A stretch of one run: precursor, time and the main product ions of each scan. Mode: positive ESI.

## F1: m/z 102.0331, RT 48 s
strong (>30%): 79.022 84.960 88.024 97.027

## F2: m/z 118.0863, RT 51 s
strong (>30%): 118.087
medium (5-30%): 99.043

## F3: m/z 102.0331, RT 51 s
strong (>30%): 79.020 88.021 91.031 97.029

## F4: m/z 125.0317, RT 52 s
strong (>30%): 90.525

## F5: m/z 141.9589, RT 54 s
strong (>30%): 105.067 111.041 117.964 125.099
medium (5-30%): 118.012

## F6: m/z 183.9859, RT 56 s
strong (>30%): 105.106 141.957 159.971
medium (5-30%): 89.936 90.947 97.968 99.041 107.945 113.964 115.890 123.082 133.000 138.052 142.961 143.993 158.974 177.980 178.980

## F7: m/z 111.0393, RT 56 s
strong (>30%): 87.002 88.023 99.014

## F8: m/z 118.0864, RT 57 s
strong (>30%): 96.019 118.088

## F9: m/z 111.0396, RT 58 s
strong (>30%): 77.999 79.015 87.003 90.013 91.025 96.010 97.027 99.014
medium (5-30%): 109.039

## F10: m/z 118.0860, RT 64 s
strong (>30%): 117.966 118.087
medium (5-30%): 118.368 118.546

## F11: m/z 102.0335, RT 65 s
strong (>30%): 79.018 88.024 97.027 100.034

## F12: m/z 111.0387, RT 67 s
strong (>30%): 77.999 79.018 87.003 96.008 97.029 99.010 100.031
medium (5-30%): 88.008 88.023 109.039

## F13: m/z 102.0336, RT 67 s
strong (>30%): 79.017 88.024 91.031 97.024
medium (5-30%): 84.969

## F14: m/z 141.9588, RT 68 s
strong (>30%): 123.047 124.085 130.025 141.962

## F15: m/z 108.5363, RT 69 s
strong (>30%): 82.996 87.003 98.019
medium (5-30%): 90.072

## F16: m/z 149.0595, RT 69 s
strong (>30%): 89.061 104.006 149.057

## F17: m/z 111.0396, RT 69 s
strong (>30%): 79.013 80.942 87.004 90.006 99.011 106.035 111.037
medium (5-30%): 81.023

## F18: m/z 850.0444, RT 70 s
strong (>30%): 115.134 256.967 408.799 460.300 471.957 543.951 631.911 657.955 675.977 700.844 796.963 807.988
medium (5-30%): 297.934 300.958 319.941 484.889 787.278 808.046

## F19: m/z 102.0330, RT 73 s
strong (>30%): 79.016 84.974 88.021
medium (5-30%): 84.960 86.974 97.035
weak (<5%): 79.036

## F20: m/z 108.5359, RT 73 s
strong (>30%): 77.997 97.025 98.513
medium (5-30%): 98.596 98.663

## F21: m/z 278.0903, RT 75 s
strong (>30%): 103.076 117.076 171.033 172.147 191.059 219.080 233.127 237.064
medium (5-30%): 105.951 135.100 150.025 173.048 199.946 235.971

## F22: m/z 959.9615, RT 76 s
strong (>30%): 319.194 510.112 648.732 666.734 673.857 714.971 838.521 914.841 957.994 959.975
medium (5-30%): 398.994 435.135 614.127 712.899 720.302 768.779 844.854 890.283

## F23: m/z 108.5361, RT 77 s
strong (>30%): 96.009 98.514
medium (5-30%): 97.513

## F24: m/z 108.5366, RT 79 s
strong (>30%): 84.128 85.501 89.505 96.006 97.514 98.036 98.512

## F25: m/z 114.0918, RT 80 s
strong (>30%): 107.004 114.091

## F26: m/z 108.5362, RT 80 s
strong (>30%): 87.003 89.966 101.944
medium (5-30%): 100.076

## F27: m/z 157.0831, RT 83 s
strong (>30%): 157.083
medium (5-30%): 95.975 124.544 124.762 140.969
weak (<5%): 147.774

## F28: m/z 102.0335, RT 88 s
strong (>30%): 84.960 88.023 97.026
medium (5-30%): 79.020 88.114 100.036

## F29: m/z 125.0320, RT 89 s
strong (>30%): 84.960 89.960 90.083

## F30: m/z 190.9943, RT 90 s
strong (>30%): 84.961 116.962 124.017 128.951 149.961 155.102 162.006 167.980
medium (5-30%): 90.902 109.856 121.966 126.963 151.073 171.988 172.971

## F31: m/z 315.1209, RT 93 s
strong (>30%): 145.122 149.062 161.000 185.076 200.985 202.897 252.961 266.915 267.217
medium (5-30%): 116.965 268.232

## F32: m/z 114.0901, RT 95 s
strong (>30%): 94.050 97.031 114.091

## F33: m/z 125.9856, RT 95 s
strong (>30%): 107.045 114.018

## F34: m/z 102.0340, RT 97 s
strong (>30%): 79.015 85.029 88.021 91.025 97.027

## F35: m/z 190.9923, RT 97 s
strong (>30%): 115.110 123.966 125.989 139.985 143.999 145.084 149.969 162.001 167.976 168.102 180.021
medium (5-30%): 155.085

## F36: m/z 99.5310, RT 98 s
strong (>30%): 87.004 99.531
medium (5-30%): 96.004

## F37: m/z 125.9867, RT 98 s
strong (>30%): 84.960 90.945 106.944

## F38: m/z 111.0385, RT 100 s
strong (>30%): 87.002 88.023 96.008 97.028 98.017 99.013 100.032 102.033
medium (5-30%): 97.049

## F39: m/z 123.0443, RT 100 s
strong (>30%): 79.015 88.024 89.018 91.006 91.025 97.030 102.032 105.929 111.043 123.046

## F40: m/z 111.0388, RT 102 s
strong (>30%): 74.975 87.005 88.022 97.023 99.013 100.030
medium (5-30%): 96.006 108.129

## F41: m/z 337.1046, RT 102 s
strong (>30%): 157.082 337.104
medium (5-30%): 207.030 272.882 279.157 289.874 335.191

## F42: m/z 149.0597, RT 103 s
strong (>30%): 112.976 116.975 130.007 132.000 149.061
medium (5-30%): 90.883

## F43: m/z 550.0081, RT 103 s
strong (>30%): 113.963 115.963 133.970 166.947 339.939 341.936 355.369 411.883 420.950 449.235 498.824 519.009 526.988 527.501
medium (5-30%): 236.218 337.937 351.061 509.183

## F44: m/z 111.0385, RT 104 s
strong (>30%): 79.017 87.004 90.964 97.029 102.033

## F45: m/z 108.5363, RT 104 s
strong (>30%): 86.009 87.002 89.960
medium (5-30%): 86.053

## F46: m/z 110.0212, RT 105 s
strong (>30%): 79.018 87.005 90.944 97.029 98.914 99.010 99.112
medium (5-30%): 92.062

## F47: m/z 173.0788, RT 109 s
strong (>30%): 173.079
medium (5-30%): 131.923 132.003 144.960

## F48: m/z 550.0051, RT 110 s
strong (>30%): 115.958 173.051 175.958 190.039 243.931 256.970 283.151 295.103 299.965 309.029 317.084 337.101 447.038 454.943 469.998 481.004 526.993 527.490

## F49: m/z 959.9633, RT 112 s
strong (>30%): 959.962
medium (5-30%): 414.943 420.020 422.040 452.189 489.122 550.827 586.073 590.238 599.942 695.821 743.985 768.525 773.587 825.944 916.766 957.956 958.003

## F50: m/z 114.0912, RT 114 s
strong (>30%): 97.064 114.091

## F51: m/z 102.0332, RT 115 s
strong (>30%): 88.024
medium (5-30%): 79.016 87.878 97.028
weak (<5%): 79.071

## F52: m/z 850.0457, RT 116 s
strong (>30%): 227.003 227.924 329.992 366.888 596.252 655.983 779.099 796.586 807.994
medium (5-30%): 228.909 548.911 638.444 646.445 675.968 808.055 808.175 808.999 850.038

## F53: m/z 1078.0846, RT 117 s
strong (>30%): 157.085 158.088
medium (5-30%): 93.860 154.104 157.119 159.089 267.930 426.421 534.986 540.916 573.008 579.565 658.878 746.743 766.103 768.686 944.001 1051.939

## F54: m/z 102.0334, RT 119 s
strong (>30%): 79.019 84.958 97.029
medium (5-30%): 88.017 89.987

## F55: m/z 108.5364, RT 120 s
strong (>30%): 87.004 90.953 90.968 96.008 97.013 99.941

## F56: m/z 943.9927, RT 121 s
strong (>30%): 943.993
medium (5-30%): 275.130 572.946 615.822 669.807 698.151 703.377 710.756 813.706 838.078 902.018 904.581 926.997 939.940
weak (<5%): 489.830

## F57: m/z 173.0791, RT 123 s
strong (>30%): 110.104 114.093 173.079
medium (5-30%): 90.900 114.974 131.107 144.964 149.944 151.937

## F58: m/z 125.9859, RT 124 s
strong (>30%): 84.961

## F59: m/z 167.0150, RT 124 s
strong (>30%): 84.959 107.059 116.969 124.085 125.984 137.992 139.038 143.999 144.993 151.096 162.006

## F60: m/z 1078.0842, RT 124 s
strong (>30%): 157.082
medium (5-30%): 158.087 159.009 322.845 404.485 609.912 694.726 699.334 707.443 708.670 720.126 759.728 859.956 865.381 884.060 923.176 947.948 950.030

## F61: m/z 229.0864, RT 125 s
strong (>30%): 109.107 187.126 206.147 229.083
medium (5-30%): 97.989 128.953 151.037 152.055 168.956 202.097

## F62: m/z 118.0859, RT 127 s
strong (>30%): 118.085
medium (5-30%): 99.949

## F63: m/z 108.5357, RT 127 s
strong (>30%): 82.989 86.005 97.025
medium (5-30%): 86.998 91.110

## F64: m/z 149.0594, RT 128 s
strong (>30%): 88.982 112.998 116.031 132.003 149.056

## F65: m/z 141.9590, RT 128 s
strong (>30%): 81.066 82.022 87.043 102.033 113.965 123.077 125.059
medium (5-30%): 111.039 134.899

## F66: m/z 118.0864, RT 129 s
strong (>30%): 118.086
medium (5-30%): 97.989

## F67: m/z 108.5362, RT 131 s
strong (>30%): 98.511
medium (5-30%): 87.004 89.506 92.901 97.511 98.563
weak (<5%): 101.993

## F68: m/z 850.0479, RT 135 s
strong (>30%): 194.000 236.960 245.944 254.963 341.102 344.935 360.983 362.934 372.011 374.889 408.967 563.959 596.976 675.979 806.667 808.002 820.503 850.041

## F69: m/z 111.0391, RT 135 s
strong (>30%): 88.023 97.025 99.011 100.032 111.037

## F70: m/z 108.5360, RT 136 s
strong (>30%): 86.007 86.950 87.002 89.009 98.017 98.990
medium (5-30%): 89.925 96.076 98.857

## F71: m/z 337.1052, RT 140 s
strong (>30%): 337.107
medium (5-30%): 137.052 146.128 169.961 186.903 214.938 231.041 277.092 292.904 298.318 300.703 311.112 321.044 329.898 332.848 335.082 335.177
weak (<5%): 236.029

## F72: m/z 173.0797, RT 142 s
strong (>30%): 132.003 173.077

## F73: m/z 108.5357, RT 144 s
strong (>30%): 86.004 98.513
medium (5-30%): 86.504 89.503 97.511 98.790 99.102

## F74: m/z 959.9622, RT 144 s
strong (>30%): 958.012 959.959
medium (5-30%): 125.037 295.984 299.924 335.107 424.985 474.170 524.030 581.812 593.740 646.121 686.862 703.936 733.153 777.784 794.764 922.016

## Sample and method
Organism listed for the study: Homo sapiens
Mass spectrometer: maXis
Method: UPLC-Q-TOF maXis positive mode
Material: personal beauty product
Study: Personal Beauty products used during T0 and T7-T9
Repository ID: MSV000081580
